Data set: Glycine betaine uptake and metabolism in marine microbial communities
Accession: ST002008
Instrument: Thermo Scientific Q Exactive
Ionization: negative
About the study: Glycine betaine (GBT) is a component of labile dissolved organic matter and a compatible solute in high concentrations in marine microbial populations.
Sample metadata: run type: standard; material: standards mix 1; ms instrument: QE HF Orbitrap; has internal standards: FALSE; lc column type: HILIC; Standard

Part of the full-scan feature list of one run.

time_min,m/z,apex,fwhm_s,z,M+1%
9.93,72.992,1.3e5,14,-,-
9.95,117.928,9.8e4,6,-,-
9.96,114.935,2.8e5,10,-,-
9.96,378.108,1.3e5,5,-,-
9.96,560.876,1.2e5,23,-,-
9.98,107.035,8.5e5,11,-,-
9.98,61.027,3.1e5,16,-,-
9.98,150.066,2.0e5,11,-,-
9.98,105.045,1.6e5,9,-,-
9.98,107.043,1.5e5,13,-,-
9.98,171.067,1.4e5,6,-,-
9.98,823.138,1.2e5,13,-,-
10.01,114.019,1.2e5,17,-,-
10.01,157.011,1.1e5,8,-,-
10.01,208.985,1.1e5,5,-,-
10.04,102.055,1.5e5,28,-,-
10.05,61.114,7.3e5,47,-,-
10.05,60.870,6.4e5,13,-,-
10.05,227.876,2.5e5,6,-,-
10.05,253.372,2.2e5,24,-,-
10.05,189.077,1.4e5,9,-,-
10.05,157.051,1.4e5,11,-,-
10.07,411.065,3.5e5,24,-,-
10.07,61.998,2.3e5,8,-,-
10.09,60.973,1.9e5,19,-,-
10.09,61.011,1.5e5,10,-,-
10.09,344.538,1.0e5,8,-,-
10.13,140.965,1.7e5,20,-,-
10.13,161.045,1.2e5,30,-,-
10.13,246.930,1.1e5,13,-,-
10.16,180.957,1.6e5,13,-,-
10.18,227.877,1.9e5,7,-,-
10.18,87.019,1.1e5,12,-,-
10.20,337.906,7.5e5,107,-,-
10.20,256.236,1.2e5,25,-,-
10.21,101.023,6.0e5,133,-,-
10.21,138.019,1.3e5,17,-,-
10.24,92.024,3.3e5,7,-,-
10.24,114.019,1.4e5,17,-,-
10.24,95.024,1.3e5,15,-,-
10.24,195.051,1.2e5,13,-,-
10.26,92.049,2.0e5,16,-,-
10.27,222.098,2.3e5,11,-,-
10.29,132.056,9.4e5,4,-,-
10.29,91.029,6.3e5,6,-,-
10.29,145.051,5.5e5,4,-,-
10.29,120.056,4.8e5,4,-,-
10.29,130.040,4.2e5,5,-,-
10.29,131.035,4.1e5,4,-,-
10.29,171.067,3.9e5,5,-,-
10.29,105.045,3.8e5,6,-,-
10.29,121.051,3.7e5,5,-,-
10.29,118.040,3.2e5,7,-,-
10.29,159.067,2.8e5,6,-,-
10.29,122.035,2.5e5,8,-,-
10.29,134.035,2.5e5,22,-,-
10.29,147.067,2.4e5,5,-,-
10.29,186.078,2.0e5,10,-,-
10.29,162.067,1.5e5,9,-,-
10.30,61.027,2.7e5,16,-,-
10.33,60.973,1.4e5,7,-,-
10.35,61.017,6.8e5,7,-,-
10.35,174.077,4.0e5,12,-,-
10.36,148.051,2.7e5,32,-,-
10.36,136.051,2.4e5,12,-,-
10.36,150.066,2.4e5,15,-,-
10.36,165.040,1.7e5,13,-,-
10.36,284.268,9.2e4,11,-,-
10.38,189.077,2.5e5,14,-,-
10.39,81.045,2.3e5,11,-,-
10.39,72.992,1.2e5,12,-,-
10.41,255.365,1.8e5,20,-,-
10.41,257.372,1.4e5,12,-,-
10.42,72.008,1.6e5,42,-,-
10.42,304.059,1.3e5,10,-,-
10.44,61.005,2.2e5,8,-,-
10.44,405.096,2.0e5,13,-,-
10.45,65.013,2.6e5,12,-,-
10.45,61.043,1.3e5,21,-,-
10.45,199.170,1.2e5,27,-,-
10.47,98.024,4.1e5,31,-,-
10.47,144.102,3.0e5,14,-,-
10.47,289.070,2.0e5,9,-,-
10.47,215.074,1.8e5,143,-,-
10.47,345.131,1.7e5,10,-,-
10.47,315.024,1.6e5,21,-,-
10.47,114.055,1.4e5,25,-,-
10.48,214.081,1.7e5,23,-,-
10.48,316.089,1.3e5,8,-,-
10.48,138.019,9.5e4,4,-,-
10.50,131.035,2.3e5,10,-,-
10.50,100.039,1.7e5,27,-,-
10.50,103.039,8.7e4,8,-,-
10.53,60.983,6.4e5,8,-,-
10.53,227.873,2.2e5,30,-,-
10.54,130.040,3.2e5,7,-,-
10.54,60.956,3.1e5,16,-,-
10.54,61.005,2.0e5,5,-,-
10.56,248.700,3.6e5,23,3,33
10.57,134.046,2.2e5,34,-,-
10.59,60.870,6.5e5,16,-,-
10.59,344.036,3.2e5,12,-,-
10.60,95.024,1.6e5,10,-,-
10.62,114.935,2.3e5,10,-,-
10.62,830.091,1.6e5,31,-,-
10.64,404.558,3.0e5,4,-,-
10.64,414.541,2.4e5,22,-,-
10.65,250.093,4.9e5,19,-,-
10.67,187.061,1.5e5,27,-,-
10.68,194.905,5.8e5,29,-,-
10.68,404.057,5.6e5,29,-,-
10.68,175.061,2.8e5,10,-,-
10.68,393.535,1.3e5,18,-,-
10.70,134.035,3.5e5,8,-,-
10.70,133.051,2.9e5,14,-,-
10.70,232.925,2.5e5,12,-,-
10.70,186.078,2.3e5,28,-,-
10.70,227.874,2.3e5,32,-,-
10.70,195.051,2.2e5,11,-,-
10.70,174.954,2.1e5,18,-,-
10.70,110.035,1.8e5,8,-,-
10.70,138.019,1.4e5,19,-,-
10.70,102.055,1.3e5,9,-,-
10.71,155.946,1.4e5,4,-,-
10.71,210.931,1.2e5,9,-,-
10.73,95.979,6.8e5,28,-,-
10.73,74.023,1.9e5,101,-,-
10.73,195.905,1.2e5,5,-,-
10.73,424.059,1.1e5,6,-,-
10.74,116.927,7.4e5,42,-,-
10.74,164.035,1.8e5,16,-,-
10.76,61.001,6.6e5,4,-,-
10.76,347.011,6.0e5,10,-,-
10.76,96.976,3.7e5,30,-,-
10.76,173.957,3.0e5,13,-,-
10.76,114.935,2.3e5,8,-,-
10.76,85.028,2.0e5,77,-,-
10.76,134.960,1.4e5,16,-,-
10.76,293.176,1.4e5,54,-,-
10.76,385.032,1.2e5,6,-,-
10.77,137.023,6.3e5,12,-,-
10.77,155.034,3.4e5,12,-,-
10.77,111.044,3.2e5,9,-,-
10.77,114.019,1.5e5,17,-,-
10.77,140.965,1.1e5,28,-,-
10.79,213.073,1.6e5,21,-,-
10.79,61.037,1.6e5,8,-,-
10.80,61.017,7.0e5,10,-,-
10.80,145.051,6.8e5,4,-,-
10.80,131.035,4.5e5,9,-,-
10.80,120.056,4.4e5,6,-,-
10.80,157.051,4.3e5,6,-,-
10.80,118.040,4.3e5,6,-,-
10.80,122.035,3.5e5,10,-,-
10.80,80.916,3.4e5,7,-,-
10.80,78.918,2.9e5,5,-,-
10.80,159.067,2.7e5,16,-,-
10.80,208.934,2.2e5,15,-,-
10.80,88.003,1.5e5,6,-,-
10.80,560.876,1.5e5,52,-,-
10.82,347.099,2.8e5,8,-,-
10.82,117.928,1.1e5,21,-,-
10.83,143.555,5.1e5,8,-,-
10.83,89.023,4.6e5,27,-,-
10.85,425.569,5.5e5,20,2,40
10.87,310.102,2.9e5,14,-,-
10.88,60.870,7.5e5,15,-,-
10.88,75.993,1.5e5,47,-,-
10.88,129.091,1.3e5,18,-,-
10.90,60.957,3.1e5,30,-,-
10.90,310.090,1.1e5,8,-,-
10.91,83.024,9.5e5,14,-,-
10.91,145.051,5.6e5,6,-,-
10.91,68.013,3.8e5,11,-,-
10.91,65.013,3.7e5,6,-,-
10.91,95.024,1.8e5,19,-,-
10.91,255.366,1.3e5,12,-,-
10.93,94.989,8.2e5,8,-,-
10.94,852.144,3.7e5,16,1,34
10.94,180.957,1.2e5,14,-,-
10.94,426.570,8.2e4,7,-,-
10.97,205.159,1.8e5,136,-,-
10.99,88.003,2.0e5,7,-,-
10.99,157.012,1.1e5,7,-,-
11.00,60.870,6.5e5,7,-,-
11.00,130.040,2.5e5,10,-,-
11.00,171.067,2.4e5,11,-,-
11.00,72.992,1.3e5,15,-,-
11.02,181.014,1.8e5,9,-,-
11.02,99.019,1.8e5,61,-,-
11.02,186.078,1.7e5,9,-,-
11.02,97.040,1.3e5,7,-,-
11.02,138.019,1.0e5,8,-,-
11.04,93.045,1.3e5,10,-,-
11.05,112.985,1.5e5,64,-,-
11.07,166.022,1.2e5,9,-,-
11.08,176.043,1.5e5,7,-,-
11.11,113.035,2.0e5,12,-,-
11.13,61.036,3.2e5,49,-,-
11.13,80.916,1.3e5,10,-,-
